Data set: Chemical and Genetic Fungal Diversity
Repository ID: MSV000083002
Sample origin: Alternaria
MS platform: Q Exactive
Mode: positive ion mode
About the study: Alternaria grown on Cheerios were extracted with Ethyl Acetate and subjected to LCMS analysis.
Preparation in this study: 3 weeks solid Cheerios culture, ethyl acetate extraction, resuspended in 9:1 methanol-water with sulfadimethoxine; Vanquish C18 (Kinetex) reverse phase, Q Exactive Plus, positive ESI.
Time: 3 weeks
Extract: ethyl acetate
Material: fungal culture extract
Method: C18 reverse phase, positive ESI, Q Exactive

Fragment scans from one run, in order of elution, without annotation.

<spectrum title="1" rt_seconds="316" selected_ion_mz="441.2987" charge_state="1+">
<masses>69.0698 83.0854 107.0854 111.0802 111.1166 123.1165 149.1322 167.1427 423.2510 441.3028</masses>
<heights>69.6 48.4 30.5 57.8 100.0 50.0 39.0 91.4 35.2 71.9</heights>
</spectrum>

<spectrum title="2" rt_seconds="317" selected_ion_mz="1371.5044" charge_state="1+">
<masses>521.2144 549.2084 559.1918 577.2029 609.2283 637.2228 638.2264 665.2177 697.2432 698.2463</masses>
<heights>2.6 10.4 3.0 7.8 4.2 27.8 4.5 3.8 100.0 16.4</heights>
</spectrum>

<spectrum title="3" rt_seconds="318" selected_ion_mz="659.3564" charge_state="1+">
<masses>163.0723 177.0879 178.0920 207.0984 208.1018 239.1245 253.1402 269.1351 283.1507 301.1610</masses>
<heights>18.1 91.0 3.3 100.0 4.0 9.1 8.7 9.9 42.4 7.9</heights>
</spectrum>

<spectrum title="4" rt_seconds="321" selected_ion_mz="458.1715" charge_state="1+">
<masses>352.1896 361.1064 380.1845 388.1665 389.1700 416.1612 417.1649 428.1248 443.1479 458.1718</masses>
<heights>5.7 15.1 3.5 20.4 3.2 29.7 4.7 3.3 3.7 100.0</heights>
</spectrum>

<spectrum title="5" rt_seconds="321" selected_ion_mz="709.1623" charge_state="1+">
<masses>595.1371 606.1249 621.0754 637.1437 639.0856 650.1154 664.1439 665.1384 666.1412 709.1635</masses>
<heights>4.2 5.9 5.8 19.9 9.6 11.6 17.1 100.0 23.6 42.6</heights>
</spectrum>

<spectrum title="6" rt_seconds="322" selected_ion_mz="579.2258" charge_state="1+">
<masses>217.0494 217.0849 231.1009 259.0958 260.1003 279.1221 491.2051 519.2003 537.2109 579.2210</masses>
<heights>6.2 6.7 9.0 100.0 9.1 5.7 19.6 10.1 17.6 19.4</heights>
</spectrum>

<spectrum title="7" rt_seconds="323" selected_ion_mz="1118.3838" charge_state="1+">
<masses>397.1038 398.1070 480.1537 480.2581 573.2076 574.2109 601.2025 661.2231 662.2265 697.2434</masses>
<heights>85.0 8.3 37.1 4.1 40.9 7.1 7.8 100.0 18.1 4.8</heights>
</spectrum>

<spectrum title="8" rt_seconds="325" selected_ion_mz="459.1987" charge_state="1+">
<masses>326.1116 361.1060 367.1506 388.1667 397.1614 411.1769 412.1802 416.1611 441.1888 459.1982</masses>
<heights>31.5 9.1 18.3 11.6 9.4 51.5 7.0 16.6 9.9 100.0</heights>
</spectrum>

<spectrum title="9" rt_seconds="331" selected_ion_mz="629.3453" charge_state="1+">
<masses>177.0878 207.0984 208.1017 253.1401 283.1506 284.1533 301.1609 507.2000 525.2109 585.1805</masses>
<heights>95.8 100.0 5.0 5.6 67.3 4.8 12.0 5.1 3.9 6.5</heights>
</spectrum>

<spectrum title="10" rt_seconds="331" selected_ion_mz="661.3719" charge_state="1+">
<masses>177.0879 207.0984 208.1017 253.1404 269.1350 283.1506 284.1537 301.1609 315.1768 573.2076</masses>
<heights>83.9 100.0 5.3 5.1 5.6 75.2 5.5 19.1 7.6 19.5</heights>
</spectrum>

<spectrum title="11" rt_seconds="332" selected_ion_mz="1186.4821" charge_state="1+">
<masses>393.1319 455.1322 461.1943 471.1788 479.2052 489.1893 507.1998 525.2106 549.2110 567.2207</masses>
<heights>18.8 22.4 23.4 16.9 28.7 63.5 89.6 72.2 14.0 100.0</heights>
</spectrum>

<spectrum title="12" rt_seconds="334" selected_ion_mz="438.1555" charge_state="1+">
<masses>319.0901 335.0847 345.0693 363.0802 364.0833 391.1483 392.1510 419.1431 420.1460 438.1563</masses>
<heights>11.3 8.1 6.5 62.3 19.9 18.5 7.6 100.0 39.9 16.1</heights>
</spectrum>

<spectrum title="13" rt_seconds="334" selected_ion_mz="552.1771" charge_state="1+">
<masses>438.1465 449.1375 452.1238 464.1607 480.1561 482.0991 493.1274 508.1508 509.1541 552.1771</masses>
<heights>6.7 8.3 6.4 4.4 29.7 15.0 16.7 100.0 14.9 32.6</heights>
</spectrum>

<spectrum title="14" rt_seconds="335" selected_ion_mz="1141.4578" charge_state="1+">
<masses>317.0929 333.0878 343.0717 361.0826 375.1350 389.1504 417.1451 418.1486 435.1555 436.1589</masses>
<heights>6.2 4.3 3.9 43.8 3.7 18.4 100.0 11.0 94.8 9.7</heights>
</spectrum>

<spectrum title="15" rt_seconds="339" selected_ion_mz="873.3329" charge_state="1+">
<masses>195.0623 281.0987 357.1144 367.1350 443.1509 453.1716 529.1879 539.2083 625.2439 873.3318</masses>
<heights>52.5 100.0 11.1 62.6 12.7 37.9 12.6 23.4 12.1 80.8</heights>
</spectrum>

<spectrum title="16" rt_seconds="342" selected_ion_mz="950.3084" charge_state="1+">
<masses>111.0802 315.1135 377.1136 387.0978 405.1086 423.1193 424.1227 431.1242 449.1349 467.1453</masses>
<heights>38.0 16.8 13.7 76.3 71.4 100.0 13.1 17.9 14.6 80.9</heights>
</spectrum>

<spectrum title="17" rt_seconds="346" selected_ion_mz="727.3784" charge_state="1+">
<masses>177.0878 195.0623 207.0984 281.0987 337.1584 367.1344 369.1843 413.2105 453.1718 727.3792</masses>
<heights>34.6 56.7 23.9 95.6 54.2 54.0 23.6 22.6 29.1 100.0</heights>
</spectrum>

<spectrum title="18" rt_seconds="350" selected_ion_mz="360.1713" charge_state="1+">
<masses>111.0802 193.0493 248.1195 260.1194 261.0906 262.0987 263.1048 276.1142 316.1451 360.1715</masses>
<heights>1.8 2.2 3.0 9.2 1.3 14.4 2.8 1.8 1.3 100.0</heights>
</spectrum>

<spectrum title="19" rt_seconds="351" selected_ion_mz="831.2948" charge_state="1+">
<masses>161.0117 229.0375 247.0482 297.0634 315.0741 333.0847 401.1108 487.1475 573.1838 831.3011</masses>
<heights>27.5 38.3 96.3 25.7 100.0 32.9 28.5 55.5 42.8 29.5</heights>
</spectrum>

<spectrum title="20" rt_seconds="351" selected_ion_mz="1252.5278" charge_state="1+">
<masses>361.1060 376.1296 390.1819 406.1038 418.1772 432.1928 445.1638 460.1871 461.1904 793.1898</masses>
<heights>2.6 2.1 12.9 6.4 2.4 3.9 5.8 100.0 10.7 3.5</heights>
</spectrum>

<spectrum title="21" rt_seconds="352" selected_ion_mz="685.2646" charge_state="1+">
<masses>195.0624 255.0833 281.0988 341.1197 367.1352 427.1561 453.1718 513.1934 539.2087 685.2649</masses>
<heights>48.1 16.8 85.5 19.6 52.6 18.3 27.3 9.3 13.8 100.0</heights>
</spectrum>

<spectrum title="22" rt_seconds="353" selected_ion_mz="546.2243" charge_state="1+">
<masses>360.1355 432.1938 446.1710 458.2079 474.2029 476.1459 487.1742 502.1978 503.2012 546.2242</masses>
<heights>2.3 4.7 3.1 2.8 12.4 10.7 14.9 100.0 15.5 36.9</heights>
</spectrum>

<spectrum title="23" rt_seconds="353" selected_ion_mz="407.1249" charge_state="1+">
<masses>57.0714 83.0506 111.0821 261.0309 281.0816 290.1361 307.0730 308.0762 310.1191 407.1209</masses>
<heights>4.5 6.3 11.5 7.4 5.5 4.5 100.0 10.2 5.7 17.8</heights>
</spectrum>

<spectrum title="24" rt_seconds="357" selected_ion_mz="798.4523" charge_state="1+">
<masses>60.0445 264.2681 270.2788 282.2785 300.2890 301.2924 318.2994 319.3028</masses>
<heights>60.7 2.0 2.3 16.7 19.2 2.3 100.0 12.0</heights>
</spectrum>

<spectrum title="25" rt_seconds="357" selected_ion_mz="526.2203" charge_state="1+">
<masses>83.0472 111.0782 331.0722 389.1141 431.1248 449.1352 450.1383 463.1507 481.1610 482.1574</masses>
<heights>19.0 17.9 11.7 33.0 10.2 100.0 13.9 17.1 73.2 34.0</heights>
</spectrum>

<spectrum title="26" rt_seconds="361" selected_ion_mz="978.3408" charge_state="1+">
<masses>111.0802 341.1371 377.1139 387.0981 403.1296 405.1088 431.1245 437.1348 449.1353 481.1612</masses>
<heights>31.8 12.1 29.6 42.4 15.7 46.4 33.9 16.1 14.1 100.0</heights>
</spectrum>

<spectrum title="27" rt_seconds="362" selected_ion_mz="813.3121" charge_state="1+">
<masses>195.0624 211.0573 281.0989 297.0937 367.1352 383.1304 453.1719 469.1671 539.2086 813.3121</masses>
<heights>56.6 13.7 100.0 15.3 61.1 14.8 34.6 15.6 20.2 74.8</heights>
</spectrum>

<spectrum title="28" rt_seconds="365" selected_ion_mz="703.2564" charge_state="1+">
<masses>69.0698 85.0646 307.0959 335.1269 347.1175 363.1221 377.1371 393.1327 395.1495 509.2163</masses>
<heights>96.2 84.2 73.3 57.2 85.9 91.7 71.1 100.0 73.6 76.7</heights>
</spectrum>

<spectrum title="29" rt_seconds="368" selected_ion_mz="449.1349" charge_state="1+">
<masses>55.0545 83.0490 261.0310 264.0179 279.0049 287.0101 349.0829 350.0862 407.1246 449.1352</masses>
<heights>3.8 6.6 2.6 4.3 26.4 7.3 100.0 11.4 4.7 4.6</heights>
</spectrum>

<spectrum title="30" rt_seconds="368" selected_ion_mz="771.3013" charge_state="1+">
<masses>195.0625 255.0834 281.0989 341.1197 367.1353 427.1562 453.1720 513.1933 539.2088 771.3013</masses>
<heights>54.7 15.6 100.0 16.1 61.1 18.5 37.0 11.5 18.2 69.2</heights>
</spectrum>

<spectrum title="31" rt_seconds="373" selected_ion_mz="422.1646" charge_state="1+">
<masses>307.0744 320.1009 321.1065 322.1115 335.0851 336.0883 337.0914 360.0883 377.1349 422.1666</masses>
<heights>5.7 100.0 72.4 17.3 43.8 63.4 5.4 9.4 10.2 8.3</heights>
</spectrum>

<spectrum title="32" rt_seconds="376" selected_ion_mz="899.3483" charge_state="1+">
<masses>195.0624 281.0989 297.0936 367.1353 383.1303 453.1720 469.1671 539.2088 625.2446 899.3491</masses>
<heights>53.8 100.0 14.2 64.5 11.4 36.4 13.2 23.3 13.9 90.5</heights>
</spectrum>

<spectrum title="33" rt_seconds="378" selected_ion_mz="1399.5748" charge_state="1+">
<masses>155.0699 241.1062 259.1169 343.1529 344.1562 345.1557 371.1476 389.1535 417.1450 435.1553</masses>
<heights>100.0 20.5 15.2 43.9 20.6 18.0 25.2 29.0 14.9 80.0</heights>
</spectrum>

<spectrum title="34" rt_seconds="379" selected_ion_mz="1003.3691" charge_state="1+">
<masses>229.0377 247.0483 297.0635 315.0742 333.0847 383.1008 401.1107 469.1379 487.1477 1003.3748</masses>
<heights>37.1 75.0 29.6 100.0 26.7 28.4 75.5 30.1 51.0 83.1</heights>
</spectrum>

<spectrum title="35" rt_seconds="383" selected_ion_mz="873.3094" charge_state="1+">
<masses>161.0118 229.0379 289.0589 297.0636 315.0745 338.0904 357.0848 469.1379 529.1590 873.3121</masses>
<heights>45.8 41.4 61.1 42.4 100.0 36.5 34.5 38.7 41.3 50.8</heights>
</spectrum>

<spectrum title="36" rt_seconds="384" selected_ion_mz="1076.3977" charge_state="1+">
<masses>321.0889 421.1383 473.1953 491.2062 519.2007 537.2109 561.2101 579.2209 580.2248 639.2419</masses>
<heights>41.6 20.0 20.6 24.7 43.4 38.5 31.3 100.0 20.0 79.0</heights>
</spectrum>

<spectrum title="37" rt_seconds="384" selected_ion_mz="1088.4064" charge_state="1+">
<masses>333.0892 345.1243 371.1400 389.1122 415.1295 519.2006 537.2112 561.2106 579.2211 639.2416</masses>
<heights>30.7 100.0 29.5 67.9 31.0 34.5 32.0 25.3 76.1 61.5</heights>
</spectrum>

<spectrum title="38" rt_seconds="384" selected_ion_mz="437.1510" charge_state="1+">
<masses>111.0787 250.0926 362.0864 363.0800 390.1541 391.1482 392.1527 418.1488 419.1436 437.1557</masses>
<heights>14.6 20.2 11.2 25.9 48.4 100.0 12.6 31.2 66.0 29.2</heights>
</spectrum>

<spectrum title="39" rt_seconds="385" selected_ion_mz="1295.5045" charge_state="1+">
<masses>473.1945 491.2055 501.1898 519.2001 537.2108 561.2100 579.2207 580.2239 639.2411 640.2447</masses>
<heights>22.1 27.8 22.4 45.7 44.0 32.6 100.0 37.1 82.7 31.9</heights>
</spectrum>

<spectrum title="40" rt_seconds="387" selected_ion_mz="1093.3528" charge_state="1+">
<masses>411.0929 437.1715 455.1190 455.1683 485.1929 513.1877 573.2078 601.2029 661.2233 662.2266</masses>
<heights>9.2 4.5 12.9 4.3 4.3 4.5 13.0 3.5 100.0 16.7</heights>
</spectrum>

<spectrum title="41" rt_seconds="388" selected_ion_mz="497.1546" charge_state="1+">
<masses>111.0824 184.0731 325.0464 329.1375 333.0513 365.0770 391.1297 392.1331 393.1089 419.1243</masses>
<heights>8.2 6.5 5.1 6.4 6.9 5.1 100.0 11.4 8.4 16.9</heights>
</spectrum>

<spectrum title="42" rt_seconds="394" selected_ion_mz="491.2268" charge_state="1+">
<masses>69.0325 69.0688 231.1010 377.1376 393.1316 395.1484 431.1421 445.1999 463.2104 473.1946</masses>
<heights>35.9 25.1 23.4 38.1 23.8 23.2 54.1 36.3 36.5 100.0</heights>
</spectrum>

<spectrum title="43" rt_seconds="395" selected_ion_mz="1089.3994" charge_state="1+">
<masses>229.0376 247.0483 315.0742 333.0857 401.1106 469.1371 487.1475 573.1835 579.2209 639.2413</masses>
<heights>35.4 70.9 100.0 41.2 48.3 34.1 53.9 37.1 41.3 34.0</heights>
</spectrum>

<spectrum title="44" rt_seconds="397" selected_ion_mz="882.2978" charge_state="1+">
<masses>251.0693 307.0957 333.0878 334.0912 336.1345 371.1033 389.1138 391.1299 433.1400 434.1435</masses>
<heights>2.0 4.5 100.0 10.7 6.5 7.5 4.9 2.9 75.0 9.6</heights>
</spectrum>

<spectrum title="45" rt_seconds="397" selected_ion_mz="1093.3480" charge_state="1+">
<masses>333.0875 485.1922 513.1876 541.1835 545.2131 573.2079 601.2014 661.2234 662.2270</masses>
<heights>2.9 3.7 3.5 2.1 2.6 10.7 3.0 100.0 13.2</heights>
</spectrum>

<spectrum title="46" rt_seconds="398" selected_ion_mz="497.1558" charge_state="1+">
<masses>354.0620 355.0681 356.0641 357.0670 391.1296 411.0940 419.1241 455.1220 456.1253 457.1198</masses>
<heights>100.0 99.3 47.5 25.9 80.4 14.1 15.8 32.0 21.7 18.2</heights>
</spectrum>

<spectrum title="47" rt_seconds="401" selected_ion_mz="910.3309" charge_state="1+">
<masses>69.0335 307.0957 333.0878 334.0913 335.0854 336.1343 371.1033 389.1139 433.1400 434.1434</masses>
<heights>6.6 4.7 100.0 12.1 4.9 6.6 7.4 5.3 88.7 13.3</heights>
</spectrum>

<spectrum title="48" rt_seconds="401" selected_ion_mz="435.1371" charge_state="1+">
<masses>307.0966 308.1017 333.0882 334.0914 335.0853 336.1340 337.1381 372.1070 373.1007 435.1379</masses>
<heights>11.8 6.6 17.0 59.7 100.0 7.8 4.7 5.2 7.3 10.6</heights>
</spectrum>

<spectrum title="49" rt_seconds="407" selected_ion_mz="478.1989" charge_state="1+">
<masses>111.0803 307.0985 333.0880 334.0914 336.1342 371.1032 379.0354 389.1139 433.1399 434.1436</masses>
<heights>4.0 7.2 100.0 13.2 6.5 6.5 6.8 4.3 37.5 6.5</heights>
</spectrum>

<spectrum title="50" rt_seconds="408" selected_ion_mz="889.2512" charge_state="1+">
<masses>354.0620 355.0683 356.0609 357.0663 411.0941 413.0916 427.1269 455.1219 456.1252 457.1198</masses>
<heights>98.8 100.0 67.3 48.8 15.8 10.4 8.8 68.2 31.3 51.2</heights>
</spectrum>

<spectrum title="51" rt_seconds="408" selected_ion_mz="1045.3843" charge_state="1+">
<masses>161.0117 229.0378 289.0588 297.0635 315.0742 338.0901 443.1214 469.1384 529.1590 1045.3866</masses>
<heights>23.4 21.4 28.1 22.2 67.3 25.0 46.4 26.6 32.1 100.0</heights>
</spectrum>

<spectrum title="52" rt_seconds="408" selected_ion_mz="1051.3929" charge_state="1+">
<masses>131.0077 155.0698 191.0286 217.0442 277.0652 303.0806 363.1015 389.1171 475.1538 561.1898</masses>
<heights>31.2 27.0 29.2 100.0 36.6 99.4 34.4 78.4 36.1 28.3</heights>
</spectrum>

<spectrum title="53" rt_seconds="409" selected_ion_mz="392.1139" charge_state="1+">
<masses>237.0848 265.0802 293.0750 307.0955 321.1060 322.1092 335.0865 349.1005 355.1530 392.1149</masses>
<heights>8.4 6.0 7.0 5.9 100.0 31.6 15.9 15.3 7.5 25.6</heights>
</spectrum>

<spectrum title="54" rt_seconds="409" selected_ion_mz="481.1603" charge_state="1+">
<masses>111.0802 164.1067 335.0853 336.0886 357.0854 391.1306 435.1381 436.1405 441.1429 481.1668</masses>
<heights>5.5 4.7 27.2 7.0 19.1 5.7 9.9 3.8 100.0 3.6</heights>
</spectrum>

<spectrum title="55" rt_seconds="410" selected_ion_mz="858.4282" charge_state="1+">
<masses>333.0878 334.0914 357.0854 380.2938 408.2887 433.1400 434.1436 438.2967 439.2998 441.1426</masses>
<heights>100.0 11.7 8.5 10.5 21.4 56.5 8.9 16.3 9.1 56.1</heights>
</spectrum>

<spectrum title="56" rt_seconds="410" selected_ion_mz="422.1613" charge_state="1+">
<masses>85.0646 263.1006 277.0789 291.0953 292.0986 309.1058 319.0902 337.1009 338.1042 422.1616</masses>
<heights>72.2 21.8 12.1 65.5 15.7 12.0 36.3 100.0 26.3 55.1</heights>
</spectrum>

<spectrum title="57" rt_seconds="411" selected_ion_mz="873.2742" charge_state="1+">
<masses>354.0620 355.0692 357.0856 438.2968 439.3000 441.1428 442.1462 455.1220 459.1532 482.1693</masses>
<heights>22.6 17.5 15.3 12.0 5.5 100.0 13.0 16.2 3.6 8.1</heights>
</spectrum>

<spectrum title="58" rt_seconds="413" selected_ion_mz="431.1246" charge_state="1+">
<masses>83.0490 304.0490 319.1087 332.0799 333.0878 334.0913 353.1375 361.1192 389.1139 431.1244</masses>
<heights>5.3 4.3 8.0 4.2 100.0 11.7 4.2 6.8 6.6 16.5</heights>
</spectrum>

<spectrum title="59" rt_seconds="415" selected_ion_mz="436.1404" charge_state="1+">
<masses>83.0490 111.0802 306.0464 307.0951 335.0853 336.0884 336.1335 337.0918 373.1006 436.1409</masses>
<heights>4.2 6.8 5.0 10.8 100.0 32.0 6.4 4.7 7.4 4.9</heights>
</spectrum>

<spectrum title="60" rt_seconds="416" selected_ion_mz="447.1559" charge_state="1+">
<masses>125.0959 265.0854 318.0645 321.1144 333.0879 347.1035 348.1071 385.1191 403.1296 447.1555</masses>
<heights>4.3 4.3 5.1 7.7 8.6 100.0 12.2 7.2 4.3 19.1</heights>
</spectrum>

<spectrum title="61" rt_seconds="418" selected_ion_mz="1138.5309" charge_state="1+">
<masses>155.0699 215.0909 217.0443 241.1064 277.0652 301.1275 303.0807 389.1173 475.1539 1138.5281</masses>
<heights>100.0 16.0 25.1 12.4 8.1 8.9 25.1 19.5 9.8 40.0</heights>
</spectrum>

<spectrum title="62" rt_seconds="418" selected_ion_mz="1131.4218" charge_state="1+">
<masses>161.0118 289.0589 297.0635 315.0743 338.0901 443.1216 469.1382 529.1589 555.1755 1131.4231</masses>
<heights>20.4 23.4 22.6 60.6 23.1 24.1 29.5 28.3 22.8 100.0</heights>
</spectrum>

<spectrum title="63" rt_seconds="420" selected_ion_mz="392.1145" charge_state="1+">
<masses>149.0231 237.0848 293.0748 321.1060 322.1092 335.0854 336.0888 349.1006 350.1040 392.1143</masses>
<heights>5.9 6.4 6.9 100.0 33.3 16.6 5.3 15.4 5.3 27.5</heights>
</spectrum>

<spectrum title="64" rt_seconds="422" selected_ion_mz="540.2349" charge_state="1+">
<masses>111.0803 278.1592 327.1214 331.0723 343.1087 361.1190 375.1347 419.1245 463.1508 464.1541</masses>
<heights>8.2 15.5 9.0 9.6 8.9 6.8 6.9 33.6 100.0 14.0</heights>
</spectrum>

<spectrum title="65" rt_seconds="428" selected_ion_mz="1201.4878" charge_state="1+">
<masses>195.0623 281.0986 341.1195 367.1349 453.1715 539.2084 625.2438 711.2799 797.3162 1201.4867</masses>
<heights>41.9 87.6 7.1 62.9 39.9 27.9 19.8 14.4 9.7 100.0</heights>
</spectrum>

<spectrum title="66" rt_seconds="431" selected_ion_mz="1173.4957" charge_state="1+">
<masses>195.0625 281.0989 295.1145 367.1352 381.1509 453.1718 467.1879 539.2087 553.2242 1173.4911</masses>
<heights>30.5 65.9 12.6 40.6 13.3 25.6 10.7 15.5 9.7 100.0</heights>
</spectrum>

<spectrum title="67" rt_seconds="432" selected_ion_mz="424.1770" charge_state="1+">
<masses>263.1004 277.0790 291.0953 292.0986 309.1058 319.0902 320.0935 337.1009 338.1041 424.1773</masses>
<heights>25.0 13.0 69.8 17.7 13.7 44.3 11.2 72.8 20.2 100.0</heights>
</spectrum>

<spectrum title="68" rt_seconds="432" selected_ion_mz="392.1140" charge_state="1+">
<masses>149.0231 237.0849 291.1142 293.0743 321.1060 322.1093 335.0852 349.1006 350.1039 392.1144</masses>
<heights>7.4 6.5 7.9 6.6 100.0 35.9 16.8 15.9 5.8 30.5</heights>
</spectrum>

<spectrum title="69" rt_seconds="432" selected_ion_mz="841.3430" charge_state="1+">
<masses>261.1035 289.0984 317.0930 335.1040 421.1768 422.1802</masses>
<heights>2.5 8.1 6.8 14.1 100.0 14.3</heights>
</spectrum>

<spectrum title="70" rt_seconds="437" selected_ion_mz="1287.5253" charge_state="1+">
<masses>195.0622 281.0985 367.1347 453.1713 539.2082 625.2435 711.2796 797.3159 883.3522 1287.5232</masses>
<heights>40.2 89.9 65.9 44.8 31.5 22.5 16.5 12.2 8.3 100.0</heights>
</spectrum>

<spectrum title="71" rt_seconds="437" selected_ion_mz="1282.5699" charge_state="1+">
<masses>129.0543 155.0698 156.0731 215.0909 241.1064 259.1170 301.1273 327.1428 345.1533 387.1637</masses>
<heights>4.1 100.0 3.8 17.3 12.6 4.8 9.9 5.7 5.8 4.4</heights>
</spectrum>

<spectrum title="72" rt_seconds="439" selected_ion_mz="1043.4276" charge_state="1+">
<masses>195.0623 281.0988 295.1142 367.1351 381.1508 453.1719 467.1873 539.2090 553.2243 1043.4272</masses>
<heights>34.2 68.4 17.5 43.2 15.8 25.5 15.1 13.2 13.7 100.0</heights>
</spectrum>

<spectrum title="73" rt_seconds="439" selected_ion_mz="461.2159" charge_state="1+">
<masses>285.1114 303.0774 327.1221 331.0722 333.0880 353.1738 361.1194 369.1686 397.1634 429.1895</masses>
<heights>38.9 31.3 25.5 37.2 56.0 19.9 31.3 55.9 44.4 100.0</heights>
</spectrum>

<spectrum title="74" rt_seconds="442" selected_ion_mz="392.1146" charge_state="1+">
<masses>149.0231 237.0848 265.0797 293.0742 321.1060 322.1091 335.0851 349.1007 350.1041 392.1141</masses>
<heights>8.8 6.9 5.1 6.4 100.0 31.0 15.6 15.2 5.2 24.8</heights>
</spectrum>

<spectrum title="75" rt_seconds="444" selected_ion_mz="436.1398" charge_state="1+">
<masses>83.0490 111.0802 306.0460 307.0950 335.0851 336.0889 336.1334 373.1009 393.1267 436.1412</masses>
<heights>4.0 5.7 4.6 10.7 100.0 32.1 5.3 7.8 4.2 4.7</heights>
</spectrum>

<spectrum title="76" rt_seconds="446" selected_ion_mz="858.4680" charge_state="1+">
<masses>203.1427 289.0981 317.0930 335.1044 394.3094 419.1611 420.1645 422.3043 423.3073 440.3144</masses>
<heights>5.0 4.3 6.3 15.1 5.9 100.0 13.8 19.0 3.8 4.9</heights>
</spectrum>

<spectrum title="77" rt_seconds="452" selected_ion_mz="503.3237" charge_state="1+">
<masses>74.0963 444.2863 445.2894 462.2966 463.2999 503.3223</masses>
<heights>2.4 20.2 3.3 100.0 16.1 5.4</heights>
</spectrum>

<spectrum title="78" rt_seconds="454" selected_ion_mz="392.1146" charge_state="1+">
<masses>149.0230 237.0847 293.0746 321.1060 322.1091 335.0851 336.0884 349.1005 350.1040 392.1144</masses>
<heights>9.4 6.5 5.9 100.0 32.1 16.3 4.9 16.2 5.0 26.3</heights>
</spectrum>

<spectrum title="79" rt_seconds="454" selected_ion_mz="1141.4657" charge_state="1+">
<masses>195.0623 281.0988 367.1350 453.1718 539.2086 625.2441 711.2800 797.3165 883.3530 1141.4648</masses>
<heights>37.6 81.3 57.7 38.2 27.6 20.5 14.8 10.3 7.4 100.0</heights>
</spectrum>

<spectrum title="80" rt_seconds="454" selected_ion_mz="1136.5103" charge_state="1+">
<masses>87.0439 155.0698 156.0731 173.0805 241.1064 259.1171 327.1429 345.1534 413.1795 431.1899</masses>
<heights>3.3 100.0 3.5 4.0 24.4 7.0 12.5 9.3 4.1 5.8</heights>
</spectrum>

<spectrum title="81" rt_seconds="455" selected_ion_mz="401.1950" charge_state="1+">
<masses>129.0180 235.0880 263.0829 287.1271 291.0779 327.1584 333.0875 333.1241 334.1275 361.1194</masses>
<heights>6.3 8.0 7.3 20.0 8.3 11.6 17.1 100.0 13.4 16.4</heights>
</spectrum>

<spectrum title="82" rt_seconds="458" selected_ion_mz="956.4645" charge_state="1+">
<masses>441.1428 444.2859 462.2967 463.3001 485.1325 503.3232 507.2706 515.1780 516.1815 517.1753</masses>
<heights>22.6 9.2 100.0 15.3 14.3 6.3 4.2 5.2 5.5 8.7</heights>
</spectrum>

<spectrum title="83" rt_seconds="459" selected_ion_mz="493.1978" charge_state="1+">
<masses>74.0963 235.0149 273.1117 291.0776 292.0808 309.0880 310.0915 407.0565 451.3153 452.3137</masses>
<heights>20.0 6.7 8.8 57.5 6.0 100.0 11.1 4.6 7.1 58.4</heights>
</spectrum>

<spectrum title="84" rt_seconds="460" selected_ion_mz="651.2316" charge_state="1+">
<masses>184.0729 219.0987 354.0619 355.0687 409.1164 437.1115 511.1481 539.1430 623.2358 651.2308</masses>
<heights>6.2 6.8 100.0 44.4 9.4 5.8 22.8 12.5 10.1 35.5</heights>
</spectrum>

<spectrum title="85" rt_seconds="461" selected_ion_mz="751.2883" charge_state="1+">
<masses>503.2029 531.1982 560.1996 589.2029 590.2088 591.2184 592.2219 648.2159 650.2311 662.2306</masses>
<heights>11.6 10.7 9.4 56.5 27.2 100.0 21.9 10.4 14.5 7.7</heights>
</spectrum>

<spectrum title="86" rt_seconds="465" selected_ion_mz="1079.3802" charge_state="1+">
<masses>429.1297 489.1508 543.1978 549.1721 561.2087 575.2234 603.2186 604.2219 663.2391 664.2425</masses>
<heights>5.2 15.1 7.5 4.5 7.2 5.5 25.4 4.1 100.0 16.1</heights>
</spectrum>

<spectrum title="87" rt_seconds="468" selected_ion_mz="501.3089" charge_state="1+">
<masses>87.0439 133.1009 459.2688 460.2809 461.2843 501.3026</masses>
<heights>2.8 4.1 3.0 100.0 18.1 12.9</heights>
</spectrum>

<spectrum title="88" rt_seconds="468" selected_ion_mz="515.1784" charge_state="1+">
<masses>263.0827 273.1114 313.0593 314.0667 331.0700 332.0736 372.0960 457.1379 458.1405 515.1796</masses>
<heights>3.0 4.7 4.0 3.1 72.9 6.0 3.9 21.2 2.6 100.0</heights>
</spectrum>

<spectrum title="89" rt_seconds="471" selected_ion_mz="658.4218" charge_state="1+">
<masses>234.0673 250.0622 260.1195 262.0987 263.1055 542.3378 543.3448 544.3491 614.3939 658.4204</masses>
<heights>3.7 3.3 5.7 100.0 25.0 46.2 40.4 5.2 8.8 78.6</heights>
</spectrum>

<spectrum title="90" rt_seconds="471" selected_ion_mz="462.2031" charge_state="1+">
<masses>291.0776 333.0877 347.1398 348.1430 375.1346 417.1452 418.1486 420.2861 421.2893 422.2947</masses>
<heights>5.1 7.1 28.3 3.6 5.6 53.7 9.3 100.0 43.9 4.8</heights>
</spectrum>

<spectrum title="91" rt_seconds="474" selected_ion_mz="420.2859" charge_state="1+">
<masses>238.0882 266.0835 294.0783 332.1292 336.0883 349.1372 350.1404 351.1430 378.1343 420.2862</masses>
<heights>1.2 1.2 2.0 1.4 3.1 2.7 14.9 1.4 2.9 100.0</heights>
</spectrum>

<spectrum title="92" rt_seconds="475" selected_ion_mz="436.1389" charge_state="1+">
<masses>57.0701 306.0462 307.0950 319.1086 321.1064 335.0853 336.0885 336.1336 373.1006 393.1270</masses>
<heights>27.6 5.2 10.7 12.4 6.3 100.0 29.2 5.9 7.6 5.3</heights>
</spectrum>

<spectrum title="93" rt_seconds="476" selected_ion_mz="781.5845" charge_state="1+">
<masses>86.0962 184.0729 218.1534 220.1690 221.1724 355.2977 380.2936 391.1295 398.3042 399.3071</masses>
<heights>7.4 47.3 4.8 100.0 8.0 6.9 4.0 14.6 44.0 7.0</heights>
</spectrum>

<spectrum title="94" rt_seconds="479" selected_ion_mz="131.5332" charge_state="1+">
<masses>86.0962 87.0039 88.0041 89.0018 97.0094 98.0072 110.0197 111.0200 112.0176 115.9640</masses>
<heights>37.7 11.8 34.0 10.0 31.8 4.0 8.6 100.0 21.5 14.3</heights>
</spectrum>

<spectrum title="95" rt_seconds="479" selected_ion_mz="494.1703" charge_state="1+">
<masses>111.0802 135.0801 354.0620 355.0692 356.0734 368.0779 369.0845 396.0961 453.1428 454.1460</masses>
<heights>3.2 2.9 100.0 81.2 7.7 4.0 2.6 6.1 53.9 8.1</heights>
</spectrum>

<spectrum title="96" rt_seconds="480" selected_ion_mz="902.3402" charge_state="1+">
<masses>111.0802 251.0830 333.0878 334.0914 335.0858 373.1554 401.1504 402.1546 443.1608 444.1641</masses>
<heights>8.4 3.6 18.1 3.4 4.3 22.3 17.0 2.6 100.0 15.6</heights>
</spectrum>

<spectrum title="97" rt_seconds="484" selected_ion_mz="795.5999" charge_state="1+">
<masses>137.1322 203.1426 220.1690 221.1725 285.2206 354.3146 355.2977 380.2937 398.3041 399.3074</masses>
<heights>5.0 7.0 100.0 7.9 6.8 10.1 17.9 6.1 61.7 9.4</heights>
</spectrum>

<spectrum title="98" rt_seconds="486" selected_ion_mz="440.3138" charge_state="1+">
<masses>69.0699 81.0698 95.0854 203.1428 220.1691 315.1219 329.1736 399.1789 422.3048 440.3110</masses>
<heights>41.6 18.5 17.7 24.8 100.0 23.8 19.0 37.2 39.6 70.1</heights>
</spectrum>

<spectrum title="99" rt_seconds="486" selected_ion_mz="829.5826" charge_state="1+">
<masses>420.2861 421.2906 432.2857 433.2891 461.3127 473.3123</masses>
<heights>83.8 11.4 100.0 15.8 3.2 5.2</heights>
</spectrum>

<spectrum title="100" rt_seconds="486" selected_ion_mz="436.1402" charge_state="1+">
<masses>111.0802 251.0695 306.0460 307.0958 335.0852 336.0883 336.1335 373.1007 393.1266 436.1406</masses>
<heights>4.9 4.1 4.7 10.3 100.0 31.0 6.2 7.4 5.7 4.7</heights>
</spectrum>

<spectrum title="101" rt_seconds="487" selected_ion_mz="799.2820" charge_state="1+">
<masses>245.1167 246.1201 323.1248 349.1403 354.0620 355.0676 367.1502 413.1113 455.1221 799.2813</masses>
<heights>100.0 11.2 8.7 13.8 87.9 19.9 18.4 21.5 39.7 37.5</heights>
</spectrum>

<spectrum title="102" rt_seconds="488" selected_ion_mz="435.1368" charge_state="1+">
<masses>307.0963 308.1019 333.0882 334.0914 335.0853 336.0888 336.1342 373.1007 393.1272 435.1380</masses>
<heights>11.2 5.0 13.1 43.1 100.0 10.0 6.7 7.7 5.8 12.7</heights>
</spectrum>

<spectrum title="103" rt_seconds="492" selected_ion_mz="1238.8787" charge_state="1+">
<masses>420.2862 421.2893 432.2858 433.2892 473.3125 474.3151 805.1912 807.1910</masses>
<heights>10.9 2.7 100.0 28.3 6.7 2.0 2.9 2.1</heights>
</spectrum>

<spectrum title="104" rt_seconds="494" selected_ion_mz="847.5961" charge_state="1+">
<masses>72.0807 81.0698 206.1536 220.1691 333.0851 392.2938 410.3044 411.3076 432.2862 438.2995</masses>
<heights>4.7 7.6 33.9 7.2 4.1 21.0 100.0 14.6 4.6 10.9</heights>
</spectrum>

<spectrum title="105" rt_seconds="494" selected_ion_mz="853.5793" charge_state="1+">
<masses>83.0490 333.1130 334.1165 399.1791 410.3038 432.2861 433.2896 444.2862 445.2894 485.3123</masses>
<heights>4.1 24.2 6.2 15.6 6.0 68.7 9.9 100.0 15.8 4.4</heights>
</spectrum>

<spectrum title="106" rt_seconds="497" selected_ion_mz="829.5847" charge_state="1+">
<masses>184.0730 214.1070 215.1105 412.2830 413.2866 420.2863 421.2896 432.2861 433.2894 473.3123</masses>
<heights>2.0 6.5 2.1 2.6 3.3 38.1 6.1 100.0 17.1 5.9</heights>
</spectrum>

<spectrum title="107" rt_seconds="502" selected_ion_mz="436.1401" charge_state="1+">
<masses>111.0802 306.0463 307.0959 334.0920 335.0853 336.0892 336.1335 373.1007 393.1268 436.1408</masses>
<heights>4.8 4.8 10.4 3.9 100.0 30.8 5.8 6.5 5.0 4.7</heights>
</spectrum>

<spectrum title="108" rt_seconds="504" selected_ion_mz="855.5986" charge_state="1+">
<masses>220.1691 424.3201 425.3232 432.2862 433.2894 446.3018 447.3050 473.3127 487.3280</masses>
<heights>2.1 3.0 3.0 100.0 13.9 88.4 13.1 4.3 4.5</heights>
</spectrum>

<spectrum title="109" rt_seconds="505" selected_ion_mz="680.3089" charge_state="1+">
<masses>293.0928 309.2779 412.1560 438.1436 465.1309 466.1342 609.2601 610.2627 637.2912 680.3089</masses>
<heights>15.1 23.9 34.4 21.8 100.0 14.2 85.6 20.7 25.7 45.1</heights>
</spectrum>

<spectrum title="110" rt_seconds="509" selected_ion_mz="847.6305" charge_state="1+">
<masses>81.0697 86.0962 187.1479 220.1691 293.2256 314.2106 396.3253 406.3094 424.3199 425.3229</masses>
<heights>8.1 4.2 3.8 35.6 2.2 3.5 2.9 18.6 100.0 2.8</heights>
</spectrum>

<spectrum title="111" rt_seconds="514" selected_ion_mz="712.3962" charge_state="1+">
<masses>329.1170 342.1244 360.1350 370.1190 373.1061 388.1299 667.3567 668.3672 669.3705 712.3931</masses>
<heights>14.1 9.8 46.2 11.0 12.6 62.7 10.3 100.0 23.2 63.5</heights>
</spectrum>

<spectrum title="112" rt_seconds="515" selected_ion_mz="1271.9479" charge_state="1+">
<masses>187.1476 220.1691 221.1725 314.2101 328.2265 396.3232 406.3093 407.3124 424.3199 425.3232</masses>
<heights>3.6 40.6 5.0 4.1 2.9 4.5 21.8 5.9 100.0 29.0</heights>
</spectrum>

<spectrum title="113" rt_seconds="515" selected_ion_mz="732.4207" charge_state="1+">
<masses>184.0730 329.1168 342.1245 360.1351 370.1194 373.1064 388.1300 688.3945 689.3978 732.4210</masses>
<heights>16.7 10.0 7.0 37.0 8.1 11.5 44.5 100.0 26.0 65.2</heights>
</spectrum>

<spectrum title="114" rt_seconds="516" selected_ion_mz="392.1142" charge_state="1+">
<masses>69.0699 149.0231 237.0848 293.0744 321.1060 322.1092 335.0853 349.1008 350.1040 392.1146</masses>
<heights>5.8 9.1 6.9 6.1 100.0 34.1 16.2 16.4 5.7 28.4</heights>
</spectrum>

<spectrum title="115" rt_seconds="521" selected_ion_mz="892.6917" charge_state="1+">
<masses>81.0698 220.1691 333.0927 406.3095 424.3200 425.3234 457.1374 458.1404 459.1353 460.1387</masses>
<heights>5.7 23.4 3.1 13.1 100.0 13.6 4.8 5.4 10.0 5.3</heights>
</spectrum>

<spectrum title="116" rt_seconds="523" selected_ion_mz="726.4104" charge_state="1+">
<masses>290.0934 329.1167 342.1243 360.1350 370.1192 373.1064 388.1299 682.3839 683.3871 726.4102</masses>
<heights>12.8 19.8 12.3 64.2 15.1 16.5 85.7 100.0 28.4 68.7</heights>
</spectrum>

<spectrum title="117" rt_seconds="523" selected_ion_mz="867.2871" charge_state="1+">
<masses>263.0827 273.1114 291.0775 309.0879 310.0912 333.0876 334.0911 391.1294 433.1397 435.1554</masses>
<heights>38.1 9.0 66.6 100.0 7.5 89.7 8.0 8.3 16.8 19.4</heights>
</spectrum>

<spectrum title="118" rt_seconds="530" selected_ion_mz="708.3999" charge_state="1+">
<masses>316.1089 317.0801 342.0882 344.1404 372.1350 373.1381 386.1510 414.1456 415.1488 708.3998</masses>
<heights>11.4 5.4 7.0 24.8 48.8 6.0 16.8 87.0 12.1 100.0</heights>
</spectrum>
